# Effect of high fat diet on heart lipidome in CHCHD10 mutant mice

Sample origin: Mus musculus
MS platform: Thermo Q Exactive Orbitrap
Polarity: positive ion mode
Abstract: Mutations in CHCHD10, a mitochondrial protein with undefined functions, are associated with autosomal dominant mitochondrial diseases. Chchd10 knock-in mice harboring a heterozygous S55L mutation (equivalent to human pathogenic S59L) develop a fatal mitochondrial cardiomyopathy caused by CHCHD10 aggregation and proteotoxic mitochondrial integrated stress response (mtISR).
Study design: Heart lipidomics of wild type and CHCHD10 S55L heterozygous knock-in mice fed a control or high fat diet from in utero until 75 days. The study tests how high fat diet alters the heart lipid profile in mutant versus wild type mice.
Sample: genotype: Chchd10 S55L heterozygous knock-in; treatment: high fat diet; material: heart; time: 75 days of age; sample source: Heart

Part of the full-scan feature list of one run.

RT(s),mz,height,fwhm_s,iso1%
1224,782.6479,7.6e5,10,70
1224,803.6667,7.5e5,6,-
1224,881.7097,4.1e5,8,79
1225,770.6027,1.5e6,10,46
1225,818.5419,1.1e6,8,52
1225,842.5430,9.3e5,9,71
1225,848.5537,7.4e5,10,56
1225,893.6802,4.2e5,9,-
1225,905.7080,3.3e5,9,-
1225,512.3132,3.3e5,5,-
1227,627.5342,1.2e6,12,35
1227,742.5737,5.0e5,8,56
1227,530.3239,2.9e5,5,-
1228,849.5979,3.1e5,6,-
1229,610.5880,2.4e6,8,43
1229,890.6621,1.9e6,10,60
1229,712.5859,1.8e6,17,56
1229,796.6196,8.5e5,6,53
1229,672.5550,5.4e5,8,-
1229,717.5413,5.3e5,15,57
1229,338.3412,4.9e5,30,-
1229,846.6338,4.7e5,10,-
1229,1197.7697,3.6e5,12,-
1230,604.5061,5.2e6,8,37
1230,667.6701,3.5e6,9,45
1230,1132.0930,3.0e6,7,73
1230,530.5292,2.5e6,9,40
1230,639.6370,1.1e6,9,54
1230,264.2679,1.0e6,7,14
1230,1170.0480,4.1e5,5,-
1230,1197.0111,3.2e5,6,-
1230,609.5923,3.1e5,8,-
1231,653.6544,3.0e6,9,51
1231,624.6030,1.4e6,9,42
1231,550.6277,1.1e6,16,40
1231,652.5862,7.4e5,9,44
1231,518.5293,4.2e5,9,-
1231,683.4825,3.6e5,6,-
1232,593.5136,3.2e6,8,38
1232,822.6006,1.5e6,8,60
1232,263.2366,6.4e5,8,-
1232,715.5892,3.8e5,14,-
1232,719.5430,3.4e5,15,-
1234,972.7337,1.3e6,10,63
1234,994.7138,8.7e5,10,72
1234,692.6167,6.2e5,8,-
1234,700.4727,5.0e5,9,-
1234,720.6489,3.5e5,5,39
1234,809.6158,3.4e5,12,-
1234,706.6331,3.2e5,6,-
1235,664.5880,2.9e6,10,56
1235,826.6615,2.0e6,17,56
1235,678.6022,1.5e6,9,61
1235,962.7841,5.7e5,7,-
1235,709.4970,5.7e5,13,52
1235,778.6535,3.7e5,12,-
1235,737.0567,3.2e5,21,-
1235,652.6703,3.1e5,6,-
1236,1180.0904,3.5e6,7,66
1236,718.6097,2.3e6,10,43
1236,618.5812,1.2e6,8,42
1236,1158.1090,9.5e5,8,70
1236,600.5702,9.1e5,9,48
1236,726.4888,7.3e5,9,64
1236,684.5770,4.0e5,20,-
1237,807.6075,5.4e6,16,-
1237,650.6182,1.1e6,7,38
1237,665.6536,4.9e5,7,62
1237,820.5839,3.9e5,6,-
1237,728.6018,3.2e5,10,-
1237,656.5816,2.8e5,6,-
1238,624.2355,3.7e6,9,59
1238,630.5215,3.2e6,7,50
1238,798.6000,2.7e6,8,46
1238,636.5997,2.1e6,10,38
1238,693.6855,1.7e6,8,54
1238,679.6703,1.7e6,9,57
1238,824.6139,1.6e6,10,-
1238,1184.1237,9.6e5,7,90
1238,556.5450,9.1e5,8,41
1239,660.5555,4.9e6,10,-
1239,968.6989,2.3e6,7,63
1239,691.5257,1.8e6,8,53
1239,665.5111,1.6e6,8,43
1239,714.5869,9.4e5,21,-
1239,744.6237,7.4e5,12,49
1239,923.6061,3.3e5,7,-
1240,946.7168,3.4e6,8,58
1240,726.5406,9.7e5,12,65
1240,707.5012,6.2e5,5,56
1240,666.5779,5.7e5,5,-
1240,928.7074,4.7e5,6,-
1240,805.6774,3.3e5,5,-
1240,823.6370,2.8e5,7,-
1242,686.5709,5.8e6,12,52
1242,892.6775,3.6e6,10,48
1242,800.6515,3.3e6,8,56
1242,644.5962,1.8e6,9,44
1242,854.6029,1.3e6,10,42
1242,774.6574,9.3e5,22,-
1242,903.6527,6.1e5,13,74
1242,865.6459,3.9e5,12,-
1242,536.1644,2.9e5,6,-
1243,802.5715,6.0e6,9,45
1243,828.5865,2.1e6,17,58
1243,828.6885,1.2e6,12,49
1243,626.5864,1.1e6,9,47
1243,747.6080,8.8e5,10,-
1243,920.6403,8.4e5,9,81
1243,806.5718,5.2e5,12,57
1243,819.5470,4.4e5,7,-
1244,775.6688,9.9e5,13,-
1244,836.1675,6.1e5,6,-
1244,818.5452,4.2e5,8,-
1245,1192.7836,1.4e6,12,53
1245,738.6003,8.0e5,8,-
1245,876.6825,6.5e5,12,-
1245,744.2059,4.0e5,5,-
1247,866.6610,5.6e6,10,62
1247,663.5744,5.1e6,16,24
1247,819.6933,2.8e6,8,48
1247,802.6769,1.6e6,10,56
1247,683.5003,8.5e5,6,-
1247,770.6505,8.4e5,8,-
1247,647.5011,5.3e5,14,-
1247,759.5722,5.2e5,13,-
1247,888.6436,4.3e5,12,-
1249,642.5448,4.0e6,8,44
1249,385.2730,2.8e6,9,38
1249,645.5428,1.3e6,15,58
1249,345.3265,8.8e5,8,-
1249,633.6157,5.8e5,8,-
1250,552.6074,5.0e6,12,41
1250,604.5772,4.9e6,9,-
1250,588.5570,3.2e6,9,46
1250,839.6968,2.2e6,10,58
1250,569.5396,2.0e6,8,-
1250,612.5460,1.9e6,12,-
1250,625.5171,7.2e5,14,-
1250,734.5965,5.1e5,12,-
1250,872.6347,4.5e5,15,-
1250,526.4302,3.9e5,6,-
1251,626.5127,5.5e6,13,36
1251,668.5607,1.4e6,10,57
1251,648.5541,5.3e5,9,-
1251,647.6302,4.2e5,12,-
1251,752.5931,3.9e5,7,-
1251,845.6729,3.8e5,14,-
1251,775.6387,3.5e5,9,-
1252,868.6768,4.9e6,12,73
1252,846.6198,1.7e6,12,55
1252,810.1504,1.3e6,10,-
1252,706.5691,1.3e6,19,55
1252,1198.0872,1.2e6,10,34
1252,609.5327,1.1e6,12,-
1252,808.6615,5.2e5,11,-
1252,783.5732,4.7e5,26,-
1252,712.6105,4.4e5,7,-
1252,918.7577,3.8e5,8,-
1253,732.5850,4.1e6,17,46
1253,877.6390,8.5e5,14,-
1253,823.1603,5.6e5,15,-
1253,890.6582,4.9e5,11,-
1253,845.7202,3.4e5,6,-
1253,1165.7629,3.3e5,15,-
1253,648.5038,3.3e5,13,-
1253,821.6490,3.1e5,12,-
1253,613.5499,3.0e5,9,-
1254,808.6199,2.4e6,11,-
1254,826.5728,6.9e5,22,-
1254,598.5408,6.2e5,11,-
1254,996.7338,5.7e5,12,39
1254,755.5776,4.8e5,15,-
1254,392.2871,3.6e5,25,-
1254,1188.7512,3.0e5,20,-
1256,778.5717,2.6e6,14,-
1256,894.6270,1.5e6,12,44
1256,887.5894,3.0e5,6,-
1256,736.5413,2.7e5,31,-
1257,864.6454,9.8e5,12,81
1257,590.5473,6.6e5,9,-
1257,848.6571,5.8e5,7,57
1257,732.6248,4.9e5,9,71
1257,762.6368,3.4e5,9,-
1257,728.6033,3.2e5,5,-
1258,568.5660,3.1e6,9,45
1258,615.4953,1.2e6,24,44
1258,920.6417,7.6e5,11,50
1258,738.6238,5.1e5,13,61
1258,800.5531,5.1e5,11,-
1258,997.3074,4.6e5,9,76
1258,591.5512,4.3e5,6,-
1258,996.3100,4.2e5,13,-
1258,1187.7496,3.6e5,9,-
1258,1174.7747,3.2e5,15,-
1258,827.5730,3.0e5,22,-
1260,712.5850,2.2e6,8,62
1260,822.6408,2.1e6,8,54
1260,1191.7787,1.9e6,28,-
1260,832.6216,5.4e5,7,-
